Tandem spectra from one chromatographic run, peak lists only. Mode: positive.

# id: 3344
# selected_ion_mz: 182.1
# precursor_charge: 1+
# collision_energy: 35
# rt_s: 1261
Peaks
135.9 (0.23)
164.9 (1.00)

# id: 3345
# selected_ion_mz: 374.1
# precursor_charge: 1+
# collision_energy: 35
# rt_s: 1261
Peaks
135.8 (0.03)
165.0 (0.14)
182.0 (1.00)
356.0 (0.05)

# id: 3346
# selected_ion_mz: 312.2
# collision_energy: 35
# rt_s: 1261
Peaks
120.1 (0.03)
132.0 (1.00)
180.9 (0.04)
183.1 (0.03)
215.4 (0.02)
237.2 (0.02)
251.9 (0.02)
260.0 (0.04)
265.1 (0.02)
266.1 (0.02)
267.0 (0.02)
268.0 (0.02)
270.8 (0.03)
272.1 (0.03)
276.3 (0.03)
277.3 (0.05)
281.8 (0.04)
282.5 (0.02)
284.3 (0.03)
293.4 (0.05)
294.2 (0.27)

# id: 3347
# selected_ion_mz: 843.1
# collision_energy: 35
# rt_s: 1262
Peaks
528.1 (0.27)
580.3 (1.00)
612.4 (0.38)
645.1 (0.50)
747.1 (0.81)

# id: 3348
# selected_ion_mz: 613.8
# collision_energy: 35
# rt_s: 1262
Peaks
238.1 (0.06)
265.1 (0.03)
331.4 (0.10)
349.2 (0.11)
355.2 (0.47)
356.1 (0.04)
358.2 (0.08)
374.1 (0.12)
376.9 (0.07)
379.2 (0.04)
395.0 (0.07)
397.1 (0.12)
411.8 (0.09)
414.1 (0.05)
420.1 (0.08)
421.1 (0.02)
432.1 (0.08)
433.2 (0.03)
437.3 (0.03)
451.7 (0.03)
468.1 (0.05)
473.1 (0.16)
484.1 (1.00)
485.3 (0.20)
537.8 (0.08)
550.3 (0.03)
567.2 (0.05)
569.2 (0.47)
570.4 (0.17)
595.2 (0.72)
597.3 (0.02)

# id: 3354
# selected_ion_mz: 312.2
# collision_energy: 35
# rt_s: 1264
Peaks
129.5 (0.03)
131.9 (1.00)
175.4 (0.02)
180.9 (0.07)
265.4 (0.03)
268.1 (0.02)
271.0 (0.03)
281.8 (0.06)
294.1 (0.30)

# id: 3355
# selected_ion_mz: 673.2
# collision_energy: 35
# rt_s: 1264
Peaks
225.2 (0.10)
371.1 (0.20)
412.0 (0.11)
426.1 (0.19)
457.0 (0.14)
465.2 (0.26)
491.8 (0.97)
527.0 (0.14)
575.2 (0.14)
583.1 (0.13)
593.2 (0.32)
612.8 (0.15)
629.0 (1.00)
655.0 (0.40)
656.1 (0.76)
662.5 (0.21)

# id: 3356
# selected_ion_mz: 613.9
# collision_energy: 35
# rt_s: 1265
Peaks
268.0 (0.02)
305.4 (0.02)
309.4 (0.02)
355.1 (0.35)
356.3 (0.13)
357.8 (0.03)
363.3 (0.04)
371.5 (0.02)
410.1 (0.05)
413.8 (0.03)
421.0 (0.07)
422.2 (0.07)
432.3 (0.19)
437.6 (0.04)
455.5 (0.04)
466.2 (0.08)
467.2 (0.02)
484.1 (1.00)
552.4 (0.06)
565.0 (0.05)
569.1 (0.20)
570.2 (0.07)
595.2 (0.15)
596.2 (0.04)

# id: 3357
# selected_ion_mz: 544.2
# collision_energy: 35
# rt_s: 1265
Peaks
188.9 (0.07)
206.9 (0.04)
358.9 (0.18)
376.8 (0.33)
394.9 (0.47)
412.9 (1.00)

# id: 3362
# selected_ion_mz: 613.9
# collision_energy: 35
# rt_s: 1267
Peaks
176.2 (0.04)
265.2 (0.05)
305.5 (0.07)
328.0 (0.08)
331.2 (0.03)
355.2 (0.73)
356.2 (0.03)
359.2 (0.03)
372.8 (0.04)
395.2 (0.04)
403.4 (0.04)
415.1 (0.02)
420.2 (0.06)
422.0 (0.12)
430.2 (0.02)
431.8 (0.02)
433.4 (0.06)
455.2 (0.02)
466.5 (0.02)
482.2 (0.04)
484.2 (1.00)
485.1 (0.11)
515.1 (0.07)
532.8 (0.05)
550.8 (0.05)
552.4 (0.07)
569.2 (0.49)
570.3 (0.05)
595.4 (0.17)
596.5 (0.19)
597.3 (0.03)
614.2 (0.04)

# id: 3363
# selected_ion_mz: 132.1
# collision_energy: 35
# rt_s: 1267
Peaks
85.8 (1.00)

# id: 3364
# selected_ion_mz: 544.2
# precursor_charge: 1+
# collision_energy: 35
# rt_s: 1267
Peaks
207.0 (0.03)
359.0 (0.10)
376.9 (0.30)
394.5 (0.09)
395.1 (0.35)
412.9 (1.00)

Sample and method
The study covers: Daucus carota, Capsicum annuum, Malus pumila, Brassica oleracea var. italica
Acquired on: LTQ-FT (Thermo Fisher Scientific)
This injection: isolate: KDRI2022_SE62_KP008; tissue: fruit; organism: Capsicum annuum
Dataset: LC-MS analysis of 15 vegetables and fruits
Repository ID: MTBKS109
